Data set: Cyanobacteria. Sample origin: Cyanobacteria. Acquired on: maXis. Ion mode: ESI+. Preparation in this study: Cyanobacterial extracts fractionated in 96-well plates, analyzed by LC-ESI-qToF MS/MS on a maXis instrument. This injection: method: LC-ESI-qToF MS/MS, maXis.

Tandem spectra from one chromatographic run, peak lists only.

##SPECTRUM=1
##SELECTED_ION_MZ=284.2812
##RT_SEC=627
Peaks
  116.0585(83)
  172.0918(65)
  191.0120(100)
  198.1240(91)
  245.0810(72)
  266.2834(78)
  267.1902(74)
  282.2519(94)
  282.2791(68)

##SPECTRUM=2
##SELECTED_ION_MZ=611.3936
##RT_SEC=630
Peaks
  127.0734(41)
  158.9667(47)
  226.9541(69)
  366.2476(43)
  442.8643(51)
  486.3268(42)
  530.3121(45)
  573.8294(44)
  590.4916(40)
  602.6195(45)
  607.8192(40)
  608.3535(39)
  609.3899(51)
  609.4379(100)

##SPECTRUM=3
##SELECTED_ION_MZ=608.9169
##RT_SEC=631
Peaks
  115.1129(92)
  201.9523(69)
  226.9507(100)
  240.1370(77)
  243.1782(61)
  272.1950(69)
  282.1205(59)
  336.9247(64)
  404.9174(68)
  481.2839(63)
  527.7898(60)
  589.4813(61)
  606.7009(63)
  606.8970(67)

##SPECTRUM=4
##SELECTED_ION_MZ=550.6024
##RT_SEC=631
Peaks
  109.1018(87)
  127.0356(79)
  242.9367(81)
  256.2736(87)
  299.1997(92)
  327.9535(79)
  412.9221(75)
  433.1501(100)
  437.0773(83)
  439.8695(85)
  484.0526(98)
  522.2458(92)
  547.8674(92)
  548.4722(77)

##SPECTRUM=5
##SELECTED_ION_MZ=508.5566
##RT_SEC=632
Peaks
  162.8065(66)
  296.3322(100)
  306.8971(79)
  320.9167(79)
  379.6537(73)
  407.2596(68)
  439.1476(70)
  441.2606(68)
  443.1690(73)
  449.9611(68)
  465.1886(66)
  470.3625(84)
  474.3115(89)
  506.2696(71)

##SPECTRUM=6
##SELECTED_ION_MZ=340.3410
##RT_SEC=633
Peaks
  133.0840(80)
  157.1208(76)
  158.9622(80)
  187.0182(82)
  190.9056(100)
  200.1301(84)
  273.8823(86)
  282.2752(71)
  290.8729(78)

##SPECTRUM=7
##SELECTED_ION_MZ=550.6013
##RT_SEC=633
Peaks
  107.0865(39)
  190.9827(41)
  241.1628(48)
  255.2299(40)
  296.3256(41)
  298.3514(100)
  299.3412(51)
  378.3059(42)
  465.7645(39)
  509.3108(39)
  511.3204(40)
  534.5663(41)
  547.3829(46)
  548.5436(42)

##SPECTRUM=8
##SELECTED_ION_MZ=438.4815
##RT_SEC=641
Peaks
  107.0555(59)
  207.1100(56)
  242.2849(100)
  315.0645(51)
  315.1563(61)
  334.2327(53)
  342.2374(56)
  360.3080(53)
  394.7577(48)
  398.9881(56)

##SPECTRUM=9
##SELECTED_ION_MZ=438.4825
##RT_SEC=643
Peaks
  154.0645(38)
  213.1420(34)
  214.2518(32)
  226.9556(56)
  284.2978(37)
  287.1539(36)
  301.1820(40)
  322.8588(35)
  331.1722(35)
  346.6880(39)
  355.2896(33)
  371.1640(100)
  407.2470(36)
  436.4612(41)

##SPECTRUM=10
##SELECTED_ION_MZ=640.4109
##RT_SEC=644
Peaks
  115.1150(81)
  221.1270(61)
  226.9498(100)
  231.1977(58)
  256.9519(61)
  336.9444(58)
  369.7751(59)
  388.7751(61)
  556.9591(65)
  559.6113(61)
  637.2883(59)
  637.4744(69)
  638.4769(73)
  638.6923(59)

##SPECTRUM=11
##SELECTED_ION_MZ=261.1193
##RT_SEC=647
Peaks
  167.9406(56)
  168.0051(67)
  171.1123(53)
  178.9875(100)
  179.9954(49)
  188.9840(56)
  192.8713(56)
  215.1492(77)
  241.1844(68)
  258.2786(73)
  259.1102(51)
  259.1717(63)

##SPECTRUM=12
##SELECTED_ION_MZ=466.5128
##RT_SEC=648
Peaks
  166.0088(54)
  180.0830(51)
  205.0983(61)
  214.2533(62)
  227.0018(77)
  242.2852(77)
  243.2901(88)
  270.3196(65)
  272.3225(51)
  407.1946(56)
  457.4296(54)
  463.7759(100)
  464.2992(57)
  464.4841(60)

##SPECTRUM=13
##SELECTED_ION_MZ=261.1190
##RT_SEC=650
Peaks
  128.0714(71)
  132.8379(92)
  149.9518(100)
  170.9710(82)
  178.9895(79)
  188.9858(71)
  219.0936(79)
  246.2820(87)
  248.9251(69)
  257.7979(95)
  259.0212(67)
  259.0872(67)
  259.2090(92)
  259.2745(71)

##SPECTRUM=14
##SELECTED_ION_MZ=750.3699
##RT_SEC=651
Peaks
  226.9502(6)
  273.1369(5)
  388.8460(6)
  709.3798(100)
  710.3832(46)
  711.3817(27)
  712.3730(5)
  746.8488(20)
  747.4802(24)
  747.5346(7)
  747.8560(20)
  748.4755(7)
  748.5577(6)
  748.8533(11)

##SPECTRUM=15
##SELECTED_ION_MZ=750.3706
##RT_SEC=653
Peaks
  158.9641(14)
  224.2721(9)
  226.9557(24)
  600.0569(9)
  693.3712(9)
  709.3765(100)
  710.3813(61)
  711.3803(49)
  712.3796(28)
  713.3771(13)
  746.8409(27)
  747.4738(11)
  747.8457(26)
  748.4728(14)

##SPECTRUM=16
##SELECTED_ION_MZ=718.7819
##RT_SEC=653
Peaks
  232.9106(58)
  245.1403(59)
  329.1971(55)
  355.1990(55)
  385.2416(61)
  433.2476(55)
  446.9001(82)
  499.9293(57)
  585.6650(55)
  629.2948(53)
  715.4174(93)
  715.5005(100)
  716.4975(90)
  716.8005(74)

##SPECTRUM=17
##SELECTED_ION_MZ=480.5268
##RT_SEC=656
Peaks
  147.1190(61)
  149.0978(70)
  243.2838(57)
  243.8460(58)
  253.2902(60)
  256.3081(70)
  366.7925(54)
  385.7812(63)
  426.7776(63)
  430.4199(53)
  441.2933(100)
  442.2939(84)
  478.2805(63)
  478.5333(96)

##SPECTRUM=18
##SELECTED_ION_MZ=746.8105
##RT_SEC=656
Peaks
  200.9468(8)
  207.0983(6)
  226.9549(16)
  353.2404(7)
  362.9244(9)
  363.9215(6)
  413.2732(6)
  430.9126(6)
  519.3245(6)
  693.3506(13)
  709.3770(100)
  710.3840(43)
  711.3796(14)
  744.8255(12)

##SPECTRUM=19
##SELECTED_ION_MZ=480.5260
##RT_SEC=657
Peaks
  184.8923(33)
  210.9969(37)
  243.2803(34)
  260.0459(49)
  284.3340(30)
  365.1624(28)
  374.2236(34)
  415.2776(32)
  416.1216(28)
  441.2955(100)
  442.2984(37)
  443.2973(28)
  478.2797(46)
  478.7803(28)

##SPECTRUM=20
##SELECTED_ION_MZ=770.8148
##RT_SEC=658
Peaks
  93.0724(14)
  158.9627(19)
  203.1845(15)
  226.9516(100)
  228.9570(19)
  362.9283(23)
  363.9432(20)
  430.9160(32)
  498.9002(41)
  566.8799(36)
  634.8771(22)
  701.3793(15)
  702.8556(15)
  766.5276(14)

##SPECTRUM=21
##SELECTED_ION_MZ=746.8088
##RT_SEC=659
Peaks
  213.0809(3)
  226.9510(4)
  369.2436(3)
  430.9140(3)
  495.5618(3)
  693.3453(9)
  694.3608(4)
  709.3791(100)
  709.5012(3)
  710.3845(21)
  711.3751(11)
  743.5139(5)
  744.4448(3)
  744.8221(5)

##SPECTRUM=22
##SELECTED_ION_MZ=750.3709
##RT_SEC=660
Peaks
  226.8881(3)
  653.1263(4)
  693.1522(6)
  695.1527(4)
  709.1799(100)
  710.1816(45)
  711.1784(58)
  712.1796(18)
  713.1835(4)
  746.6375(4)
  747.2430(3)
  747.2812(4)
  747.6393(7)
  748.2696(3)

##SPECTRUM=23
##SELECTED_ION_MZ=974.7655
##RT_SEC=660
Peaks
  158.9190(17)
  226.8878(100)
  294.8516(29)
  362.8243(25)
  430.7920(19)
  495.4220(11)
  566.7101(12)
  763.2830(12)
  770.6357(11)
  838.6021(17)
  839.2407(13)
  909.2250(13)
  927.2421(15)
  971.3812(13)

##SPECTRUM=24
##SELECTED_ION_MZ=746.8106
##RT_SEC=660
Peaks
  226.8911(6)
  325.1234(2)
  365.1428(3)
  494.4169(3)
  548.2602(2)
  693.1484(4)
  694.1425(3)
  694.1789(2)
  709.1777(100)
  710.1817(21)
  711.1797(14)
  744.3287(4)
  744.6139(4)
  745.2597(5)

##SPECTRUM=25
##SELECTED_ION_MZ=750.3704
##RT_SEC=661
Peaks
  226.8230(4)
  692.9554(3)
  708.9758(100)
  709.9778(42)
  710.9744(50)
  711.9753(20)
  712.9791(5)
  746.4188(3)
  747.4219(4)

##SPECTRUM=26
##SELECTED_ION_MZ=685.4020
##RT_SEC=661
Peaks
  111.0618(29)
  165.0439(29)
  226.8239(31)
  248.0998(41)
  334.9913(28)
  349.0168(32)
  430.6739(43)
  524.5138(29)
  594.6732(28)
  596.4941(27)
  641.0325(27)
  682.1231(32)
  683.0430(100)
  683.1249(41)

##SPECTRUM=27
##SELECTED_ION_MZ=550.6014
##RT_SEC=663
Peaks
  129.9540(100)
  136.0836(92)
  149.0871(75)
  254.2104(65)
  270.2429(68)
  298.2574(71)
  365.1127(70)
  469.7968(70)
  494.1057(68)
  510.8545(82)
  519.1636(78)
  547.2454(81)
  548.1721(76)
  548.7919(92)

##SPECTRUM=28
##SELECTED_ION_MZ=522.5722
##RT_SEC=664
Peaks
  146.8311(26)
  184.8348(26)
  245.7503(33)
  252.8002(26)
  259.0587(23)
  270.2398(82)
  320.7737(80)
  321.7771(25)
  386.1366(24)
  414.1592(23)
  519.1937(24)
  519.2065(32)
  519.3375(29)
  520.4310(100)

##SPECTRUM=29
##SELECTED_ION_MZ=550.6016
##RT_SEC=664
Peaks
  208.9851(28)
  216.8829(28)
  243.9879(33)
  261.9106(36)
  279.2101(32)
  282.2308(32)
  298.2603(100)
  343.0455(30)
  465.1068(32)
  481.1289(77)
  485.2806(39)
  508.3878(30)
  518.1977(36)
  548.2134(48)

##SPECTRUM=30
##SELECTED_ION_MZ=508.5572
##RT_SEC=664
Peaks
  196.1403(53)
  226.8880(51)
  268.1823(51)
  294.2333(52)
  297.2173(49)
  305.1948(54)
  346.6957(53)
  436.2037(55)
  438.0759(53)
  439.0238(53)
  469.2357(51)
  471.6614(54)
  505.3762(81)
  506.4253(100)

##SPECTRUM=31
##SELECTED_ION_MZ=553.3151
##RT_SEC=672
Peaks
  226.9523(4)
  235.0481(4)
  298.3488(4)
  299.3530(4)
  385.1425(4)
  441.2132(5)
  442.2222(5)
  497.2792(100)
  498.2819(31)
  499.2836(7)
  550.6263(53)
  550.7028(5)
  551.3557(22)
  551.6314(32)

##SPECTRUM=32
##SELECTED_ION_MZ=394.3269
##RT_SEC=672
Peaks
  134.0966(100)
  158.9669(64)
  195.0272(28)
  226.9503(81)
  251.1727(35)
  259.0975(42)
  283.1715(35)
  322.2473(45)
  323.2619(99)
  352.9677(31)
  355.2522(32)
  378.8627(38)
  379.3045(43)
  392.3541(44)

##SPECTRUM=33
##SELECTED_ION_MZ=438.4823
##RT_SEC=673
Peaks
  150.1689(35)
  169.0402(37)
  185.9322(36)
  232.9643(35)
  266.0302(35)
  278.3005(36)
  286.7109(36)
  349.3528(35)
  365.0272(34)
  369.2423(42)
  371.2548(100)
  373.2531(38)
  436.1761(40)
  436.4297(35)

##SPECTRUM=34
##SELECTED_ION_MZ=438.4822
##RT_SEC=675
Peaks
  217.9865(26)
  223.1894(20)
  309.9992(28)
  321.9469(21)
  340.6573(33)
  358.2744(23)
  359.2735(24)
  371.2497(100)
  373.2503(21)
  387.8087(24)
  394.8884(26)
  401.2941(23)
  436.3340(35)
  436.4836(22)

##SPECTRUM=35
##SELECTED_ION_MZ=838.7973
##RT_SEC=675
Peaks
  227.0063(100)
  291.2626(43)
  293.2797(16)
  363.0130(16)
  431.0186(18)
  567.0207(30)
  583.3967(25)
  583.5707(15)
  584.3970(19)
  586.5873(20)
  635.0402(64)
  703.0327(41)
  704.0501(22)
  836.8105(15)

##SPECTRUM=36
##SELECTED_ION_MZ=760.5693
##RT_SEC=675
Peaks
  159.0061(22)
  169.1282(20)
  184.1198(33)
  227.0084(34)
  388.3106(20)
  431.0344(23)
  437.3930(22)
  474.4923(100)
  475.5112(27)
  504.4868(34)
  522.5065(50)
  670.5885(31)
  757.6976(21)
  759.0201(26)

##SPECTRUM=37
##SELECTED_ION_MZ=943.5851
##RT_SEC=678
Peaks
  227.0600(100)
  363.1428(40)
  473.1428(40)
  494.8017(48)
  567.1678(55)
  659.6696(86)
  663.5482(38)
  671.5818(48)
  771.2246(44)
  877.6545(40)
  940.0815(79)
  941.0657(56)
  941.9985(55)
  942.0707(41)

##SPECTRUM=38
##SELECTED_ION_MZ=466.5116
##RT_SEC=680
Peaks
  156.1715(75)
  227.0054(100)
  252.0791(63)
  307.2223(56)
  399.2863(52)
  412.4869(54)
  445.9987(62)
  463.4143(41)
  463.4777(44)
  463.8835(70)
  464.4048(76)
  464.5615(65)

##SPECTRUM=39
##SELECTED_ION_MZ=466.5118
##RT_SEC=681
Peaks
  129.9515(70)
  186.8309(68)
  226.8846(83)
  261.0287(67)
  262.0360(71)
  267.0916(56)
  284.7275(65)
  397.0713(58)
  400.9901(56)
  422.2323(59)
  447.2147(55)
  449.2706(100)
  463.6530(62)
  464.7074(71)

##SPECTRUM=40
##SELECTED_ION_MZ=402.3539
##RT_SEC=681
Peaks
  106.0430(27)
  129.9492(31)
  132.0409(36)
  147.0770(34)
  150.0502(100)
  163.0950(27)
  196.9268(31)
  201.0276(26)
  265.8864(67)
  299.2789(25)
  333.0755(26)
  399.1861(35)
  400.1651(29)
  400.2408(27)

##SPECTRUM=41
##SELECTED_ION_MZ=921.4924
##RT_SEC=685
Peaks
  226.8211(23)
  494.2841(27)
  554.9078(65)
  555.9095(100)
  556.9163(37)
  582.8870(37)
  598.9101(28)
  599.9050(23)
  624.8688(37)
  625.8782(30)
  634.5058(24)
  642.8716(80)
  643.8771(33)
  903.0205(39)

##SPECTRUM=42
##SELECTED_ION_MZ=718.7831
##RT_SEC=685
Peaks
  196.8704(43)
  201.9811(41)
  221.0391(48)
  226.8225(98)
  228.8300(45)
  447.6532(55)
  605.0565(42)
  629.1152(43)
  714.9766(43)
  715.0815(58)
  715.5818(42)
  716.0773(95)
  716.3842(100)
  717.1366(57)

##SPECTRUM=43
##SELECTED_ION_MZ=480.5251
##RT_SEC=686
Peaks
  212.1239(80)
  224.8478(64)
  226.8242(61)
  242.1466(77)
  243.1387(70)
  309.0016(61)
  355.0582(63)
  364.6771(64)
  442.0578(100)
  461.5007(73)
  476.9683(69)
  477.2160(61)
  478.4642(95)
  478.5034(72)

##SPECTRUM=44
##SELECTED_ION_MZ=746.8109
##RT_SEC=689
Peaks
  172.9787(8)
  191.0020(7)
  303.0566(8)
  363.0447(8)
  494.2827(17)
  701.0730(8)
  708.9676(100)
  709.9745(16)
  710.9883(9)
  742.0757(9)
  743.0942(10)
  744.3995(11)
  745.0109(10)
  745.0955(16)

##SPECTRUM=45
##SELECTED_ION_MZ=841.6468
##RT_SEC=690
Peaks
  158.8771(14)
  226.8225(100)
  291.0246(13)
  294.7779(16)
  362.7187(14)
  430.6662(30)
  566.5705(32)
  583.1066(12)
  584.0962(12)
  585.1159(15)
  702.4477(11)
  777.0816(12)
  839.0210(35)
  839.1957(38)

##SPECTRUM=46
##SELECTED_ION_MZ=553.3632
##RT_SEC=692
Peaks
  216.7938(6)
  226.8208(12)
  263.0401(8)
  296.1410(6)
  298.1713(11)
  313.0024(54)
  314.0008(10)
  496.9894(7)
  550.3124(100)
  550.7316(5)
  551.0392(19)
  551.1190(6)
  551.3163(63)
  551.5336(6)

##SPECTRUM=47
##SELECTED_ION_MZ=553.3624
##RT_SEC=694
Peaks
  200.9553(4)
  216.8006(8)
  226.8221(7)
  254.1420(5)
  312.9977(19)
  328.9793(4)
  352.6978(4)
  454.6727(4)
  524.0466(5)
  550.3112(100)
  550.7245(5)
  551.0355(27)
  551.3129(68)
  551.5207(8)

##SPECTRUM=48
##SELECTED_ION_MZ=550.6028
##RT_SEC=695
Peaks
  298.2600(100)
  351.8495(70)
  362.2874(70)
  366.2981(61)
  428.0284(62)
  430.9811(65)
  464.3928(95)
  470.7783(59)
  482.9144(59)
  497.1376(77)
  532.8199(72)
  547.3729(61)
  548.4091(100)
  548.6865(99)

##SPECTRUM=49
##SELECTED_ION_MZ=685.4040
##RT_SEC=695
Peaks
  133.0613(20)
  153.0017(19)
  185.0828(22)
  226.8842(32)
  236.0785(51)
  237.0863(21)
  313.0970(20)
  430.7815(25)
  446.2081(26)
  474.2390(31)
  546.1213(22)
  621.2575(20)
  647.3181(21)
  683.2274(100)

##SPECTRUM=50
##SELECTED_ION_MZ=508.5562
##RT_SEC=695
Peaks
  148.9212(45)
  173.0303(49)
  226.8872(100)
  234.0749(45)
  263.0540(43)
  306.8017(38)
  311.0301(39)
  357.2900(43)
  370.9246(41)
  371.0490(59)
  438.1324(40)
  441.2076(40)
  506.3717(76)
  506.4060(47)

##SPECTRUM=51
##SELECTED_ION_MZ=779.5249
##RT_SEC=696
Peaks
  108.1099(42)
  149.0909(38)
  227.0068(52)
  240.9651(44)
  274.2885(36)
  371.2541(42)
  431.0169(67)
  497.4331(100)
  498.4197(39)
  523.4512(44)
  695.6937(83)
  708.7341(36)
  777.7098(41)
  777.7570(47)

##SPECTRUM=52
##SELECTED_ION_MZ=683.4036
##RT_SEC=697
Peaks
  191.1008(43)
  227.0083(100)
  308.3696(39)
  331.2574(40)
  448.4639(39)
  466.3422(41)
  537.6048(39)
  547.6196(39)
  613.4933(56)
  613.6348(90)
  614.6327(47)
  637.7929(39)
  681.1891(43)
  681.6829(85)

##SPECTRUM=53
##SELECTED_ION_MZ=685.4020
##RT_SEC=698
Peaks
  144.1359(20)
  186.1691(22)
  215.1958(21)
  227.0058(40)
  236.2110(41)
  322.3197(22)
  363.0071(21)
  474.4946(39)
  614.6348(21)
  621.6002(18)
  645.0366(19)
  659.6369(19)
  683.5952(100)
  683.7025(24)

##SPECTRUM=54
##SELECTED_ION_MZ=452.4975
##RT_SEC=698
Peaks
  158.1938(42)
  161.0101(51)
  218.9730(48)
  227.0097(56)
  261.0969(51)
  265.3239(44)
  275.0240(42)
  291.9666(64)
  304.8667(52)
  320.8063(44)
  351.2914(49)
  449.3030(41)
  450.2993(100)

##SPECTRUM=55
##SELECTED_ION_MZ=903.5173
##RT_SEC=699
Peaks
  159.9108(12)
  227.0064(100)
  363.0141(24)
  423.4313(14)
  431.0211(18)
  489.4454(12)
  577.4001(16)
  635.0257(20)
  703.0374(18)
  771.0437(14)
  771.7404(18)
  839.0491(17)
  901.7827(14)
  901.8563(21)

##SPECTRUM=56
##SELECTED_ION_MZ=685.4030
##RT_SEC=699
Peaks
  158.9980(30)
  227.0080(59)
  236.2081(84)
  252.7313(28)
  282.2729(29)
  446.4593(34)
  456.4778(41)
  474.4951(56)
  613.6234(46)
  614.6338(36)
  672.0591(28)
  681.5350(45)
  683.6033(100)
  683.6863(40)

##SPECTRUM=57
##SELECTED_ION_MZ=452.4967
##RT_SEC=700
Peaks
  80.0320(83)
  130.9639(70)
  164.1158(72)
  184.9241(78)
  187.0795(100)
  239.2957(76)
  254.7128(98)
  317.2928(76)
  363.1211(91)
  372.8881(96)
  383.3692(87)
  385.2773(80)
  386.2742(85)
  449.3102(74)

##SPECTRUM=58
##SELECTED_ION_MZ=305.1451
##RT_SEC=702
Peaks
  119.0539(84)
  162.0795(100)
  263.0991(89)
  301.7719(87)
  303.0349(89)
  303.0890(100)

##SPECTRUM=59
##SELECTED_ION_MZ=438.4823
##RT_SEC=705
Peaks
  138.9594(21)
  158.8719(27)
  199.0549(25)
  216.7893(24)
  224.1093(24)
  301.0621(23)
  322.6782(29)
  370.9435(42)
  372.0432(22)
  400.7566(27)
  413.4659(22)
  435.9573(27)
  436.8850(24)
  436.9808(100)

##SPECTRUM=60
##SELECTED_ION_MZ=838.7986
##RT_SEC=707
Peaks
  226.8863(100)
  252.8018(14)
  291.1153(17)
  294.8584(18)
  358.2527(14)
  362.8205(46)
  430.7870(39)
  465.1620(13)
  498.7512(16)
  566.7310(17)
  631.2853(13)
  634.6888(15)
  702.6600(44)
  770.6204(27)

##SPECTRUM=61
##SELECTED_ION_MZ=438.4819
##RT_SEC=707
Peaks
  185.0228(47)
  214.1835(38)
  226.8771(47)
  242.2209(37)
  243.2285(43)
  295.0068(34)
  301.1011(43)
  302.9062(45)
  322.0464(44)
  371.0516(100)
  398.2401(37)

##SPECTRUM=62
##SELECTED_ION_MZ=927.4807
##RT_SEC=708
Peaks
  226.9510(19)
  352.9004(19)
  555.2001(32)
  573.2176(58)
  593.2542(21)
  599.1906(34)
  607.2484(22)
  631.2122(36)
  647.2617(17)
  649.2253(100)
  650.2325(46)
  651.2314(16)
  925.5403(17)
  925.6644(17)

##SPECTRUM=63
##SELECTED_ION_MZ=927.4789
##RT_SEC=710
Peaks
  226.9517(100)
  555.1999(40)
  556.2062(31)
  557.1989(24)
  573.2158(53)
  574.2158(26)
  590.2055(27)
  631.2209(42)
  645.2620(27)
  649.2252(97)
  650.2291(57)
  651.2277(26)
  925.6223(38)
  925.6938(31)

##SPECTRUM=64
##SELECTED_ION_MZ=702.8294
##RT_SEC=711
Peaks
  158.9648(45)
  226.9518(100)
  227.9567(16)
  281.1910(16)
  294.9460(17)
  304.2255(17)
  362.9279(21)
  430.9134(86)
  498.9041(54)
  566.8868(35)
  619.4952(17)
  669.4717(16)
  699.5113(21)
  700.5076(19)

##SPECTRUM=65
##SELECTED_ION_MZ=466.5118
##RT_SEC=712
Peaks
  198.2140(37)
  214.2183(41)
  226.9590(44)
  228.2448(40)
  242.2459(50)
  242.2834(100)
  259.9148(51)
  282.8196(44)
  329.1650(50)
  397.2323(40)
  449.2218(42)
  463.2281(42)
  464.5009(44)
  464.5279(70)

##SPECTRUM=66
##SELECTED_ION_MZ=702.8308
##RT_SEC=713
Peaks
  158.9644(32)
  226.9511(96)
  301.1725(15)
  362.9254(41)
  430.9135(100)
  495.2697(23)
  498.9027(22)
  566.8900(17)
  619.4916(18)
  634.8684(14)
  663.4489(35)
  698.9854(18)
  699.4929(15)
  700.4994(17)

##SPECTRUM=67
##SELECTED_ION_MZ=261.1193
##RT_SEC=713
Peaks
  121.9681(63)
  127.0376(62)
  135.0238(52)
  160.9754(60)
  164.9642(45)
  191.9845(57)
  239.2281(43)
  259.1122(100)

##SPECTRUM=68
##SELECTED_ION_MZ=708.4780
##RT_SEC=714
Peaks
  383.1459(9)
  439.2055(22)
  495.2680(98)
  496.2714(24)
  497.2753(10)
  551.3313(61)
  552.3332(24)
  607.3918(20)
  608.4005(14)
  663.4551(100)
  664.4606(39)
  665.4649(12)
  705.4821(7)
  706.5539(6)

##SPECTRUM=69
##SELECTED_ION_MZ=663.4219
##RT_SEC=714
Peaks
  158.9659(17)
  226.9530(14)
  362.9280(20)
  383.1422(14)
  430.9133(13)
  439.2042(44)
  440.2061(15)
  495.2668(100)
  496.2696(44)
  551.3298(51)
  552.3314(14)
  607.3927(21)
  608.3895(17)
  661.4583(23)

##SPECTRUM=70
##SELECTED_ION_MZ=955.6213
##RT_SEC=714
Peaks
  226.9527(100)
  237.1158(27)
  291.1523(33)
  291.1921(26)
  294.9450(84)
  295.1496(31)
  297.1313(26)
  362.9262(38)
  456.9246(24)
  643.0515(24)
  679.2911(34)
  685.4323(26)
  685.4494(44)
  686.4470(42)

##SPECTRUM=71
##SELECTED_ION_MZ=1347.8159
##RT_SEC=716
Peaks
  226.9545(3)
  274.9143(2)
  401.8482(2)
  401.9400(2)
  431.9132(3)
  569.6392(2)
  685.4382(100)
  686.3260(4)
  686.4409(48)
  687.4451(12)
  688.4552(3)
  727.4595(5)
  838.8491(2)
  1298.6161(2)

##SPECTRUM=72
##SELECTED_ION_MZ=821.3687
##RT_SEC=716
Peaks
  109.1040(6)
  153.1424(6)
  161.1076(9)
  163.1198(6)
  226.9534(10)
  245.1632(6)
  336.9329(6)
  463.2297(6)
  565.3438(6)
  566.8875(6)
  685.4348(100)
  686.4405(37)
  686.5554(10)
  687.4438(28)

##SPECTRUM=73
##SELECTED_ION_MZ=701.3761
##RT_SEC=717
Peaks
  159.0033(30)
  227.0075(100)
  297.2534(14)
  363.0169(19)
  382.3474(9)
  431.0205(71)
  495.4073(10)
  499.0268(9)
  567.0294(15)
  697.8214(10)
  698.6506(25)
  698.8817(9)
  699.1631(23)
  699.6675(18)

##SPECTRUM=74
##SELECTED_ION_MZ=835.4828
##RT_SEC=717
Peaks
  159.0057(18)
  173.1203(100)
  175.0793(13)
  175.1677(17)
  227.0080(90)
  228.0842(13)
  363.0101(16)
  431.0205(14)
  499.0253(20)
  567.0266(30)
  585.5729(13)
  703.0399(30)
  771.0444(12)
  832.8732(15)

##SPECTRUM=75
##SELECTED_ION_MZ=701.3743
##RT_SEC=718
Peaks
  159.0409(21)
  227.0610(94)
  295.0835(9)
  363.1042(32)
  431.1222(100)
  499.1396(47)
  568.1654(15)
  635.1876(12)
  663.7717(12)
  670.2863(11)
  698.0042(10)
  698.8257(50)
  699.3270(24)
  699.8335(60)

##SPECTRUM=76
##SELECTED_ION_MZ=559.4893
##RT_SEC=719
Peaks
  199.0951(64)
  227.0613(65)
  313.3311(59)
  353.0624(88)
  379.0408(57)
  421.0808(65)
  423.5143(61)
  449.3578(70)
  494.0986(66)
  534.2421(57)
  541.1893(64)
  556.8048(100)
  557.7042(84)
  557.7644(86)

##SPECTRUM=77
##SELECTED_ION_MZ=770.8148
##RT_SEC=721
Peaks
  108.1068(45)
  159.0034(27)
  227.0063(100)
  253.2151(14)
  363.0165(33)
  431.0187(69)
  432.0210(14)
  499.0231(55)
  500.0327(13)
  567.0242(29)
  635.0235(38)
  636.0465(15)
  637.0494(17)
  703.0312(23)

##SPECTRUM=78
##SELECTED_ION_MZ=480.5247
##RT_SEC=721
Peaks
  109.1321(94)
  159.0052(81)
  212.1602(57)
  229.0104(64)
  278.0581(70)
  306.2363(64)
  335.2637(67)
  341.2306(64)
  346.8385(84)
  367.0835(64)
  397.2333(76)
  474.4255(81)
  477.5638(100)
  480.5194(65)

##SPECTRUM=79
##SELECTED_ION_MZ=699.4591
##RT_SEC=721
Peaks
  159.0020(18)
  227.0051(100)
  282.3394(16)
  309.2636(14)
  363.0162(36)
  431.0210(15)
  567.0245(30)
  568.0305(12)
  653.6073(12)
  654.5930(12)
  696.7917(37)
  697.6355(12)
  697.7028(21)
  697.8033(18)

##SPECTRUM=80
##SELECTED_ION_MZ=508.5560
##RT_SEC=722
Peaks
  227.0056(60)
  306.9767(44)
  313.2543(55)
  350.3447(60)
  371.2540(45)
  371.3690(49)
  372.2555(46)
  408.3806(51)
  439.2054(46)
  439.2611(59)
  505.4581(45)
  506.4610(47)
  506.5013(45)
  506.6880(100)

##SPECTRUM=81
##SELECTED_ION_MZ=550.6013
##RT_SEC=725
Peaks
  227.0084(53)
  243.1779(55)
  243.9918(58)
  310.3773(83)
  363.0215(53)
  414.0287(62)
  414.3649(64)
  429.8466(52)
  431.0276(53)
  481.3785(66)
  486.4836(52)
  547.5418(52)
  548.4869(56)
  548.7219(100)

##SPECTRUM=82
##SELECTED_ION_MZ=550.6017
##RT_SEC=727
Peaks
  84.9980(46)
  139.1794(52)
  227.0047(69)
  465.6524(45)
  465.7254(54)
  481.3726(87)
  499.0186(59)
  506.6553(51)
  546.7322(59)
  547.5206(46)
  548.4695(100)
  548.5394(55)
  548.7042(88)
  548.7384(51)

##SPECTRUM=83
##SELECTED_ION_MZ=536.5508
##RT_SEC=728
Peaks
  227.0096(100)
  266.0359(60)
  268.0591(58)
  281.1193(58)
  282.3454(67)
  299.1318(58)
  300.1358(67)
  444.1465(69)
  453.8936(70)
  492.6711(77)
  493.6609(59)
  503.2345(64)
  533.7130(66)
  533.9587(66)

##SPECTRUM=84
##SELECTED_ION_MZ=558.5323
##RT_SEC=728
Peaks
  158.9981(56)
  162.9875(77)
  206.1551(59)
  227.0112(63)
  276.2978(68)
  299.2701(64)
  477.5069(100)
  478.5432(77)
  483.7650(53)
  516.6520(100)
  524.4466(60)
  524.9937(65)
  555.7147(72)
  555.9822(61)

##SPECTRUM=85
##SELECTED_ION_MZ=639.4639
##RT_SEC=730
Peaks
  90.0356(51)
  110.9521(59)
  122.1287(56)
  179.0264(51)
  227.0067(82)
  283.3383(60)
  311.3716(53)
  371.2586(55)
  375.2757(56)
  483.6534(54)
  569.4465(68)
  636.8538(100)
  637.5237(83)
  637.6713(52)

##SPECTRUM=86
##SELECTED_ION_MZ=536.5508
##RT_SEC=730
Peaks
  159.1924(66)
  252.9381(60)
  265.2723(59)
  269.3270(59)
  282.3391(66)
  285.0832(69)
  289.9160(71)
  300.1228(79)
  408.8746(69)
  471.9165(62)
  509.3932(65)
  533.4393(66)
  533.4761(81)
  534.6967(100)

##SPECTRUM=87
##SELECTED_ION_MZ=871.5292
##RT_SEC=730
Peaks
  107.1011(13)
  158.9991(37)
  227.0054(61)
  431.0169(33)
  499.0165(17)
  519.3627(14)
  533.3847(36)
  592.4060(49)
  593.4136(100)
  594.4222(31)
  635.0297(13)
  825.7495(12)
  867.7356(17)
  868.9081(17)

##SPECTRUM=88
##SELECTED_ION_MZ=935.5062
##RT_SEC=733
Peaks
  227.0606(35)
  503.4904(14)
  534.4723(13)
  534.5235(13)
  535.5261(12)
  555.4545(21)
  557.4672(14)
  579.5464(17)
  601.5224(100)
  602.5233(62)
  603.5256(27)
  625.5777(14)
  901.9954(10)
  932.0125(11)

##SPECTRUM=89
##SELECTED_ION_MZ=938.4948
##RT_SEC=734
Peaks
  227.0617(14)
  503.4828(8)
  504.4924(11)
  525.4679(6)
  534.5197(9)
  555.4586(14)
  556.4593(10)
  579.5351(7)
  601.5223(100)
  602.5235(57)
  603.5200(25)
  604.5273(10)
  867.9280(7)
  936.0072(19)

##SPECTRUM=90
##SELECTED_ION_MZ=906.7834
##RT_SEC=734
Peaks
  159.0413(15)
  227.0609(100)
  295.0819(13)
  363.1036(21)
  431.1194(30)
  499.1415(12)
  567.1726(17)
  609.5258(15)
  627.5485(30)
  628.5439(14)
  635.1856(30)
  703.2070(12)
  704.1969(13)
  771.2217(16)

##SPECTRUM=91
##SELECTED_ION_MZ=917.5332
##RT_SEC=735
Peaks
  503.4854(44)
  520.4950(29)
  521.5100(29)
  552.5407(36)
  565.5178(39)
  579.5372(74)
  591.5442(100)
  592.5558(32)
  607.5412(41)
  608.5483(29)
  639.5952(65)
  640.5924(34)
  659.6070(49)
  913.9459(32)
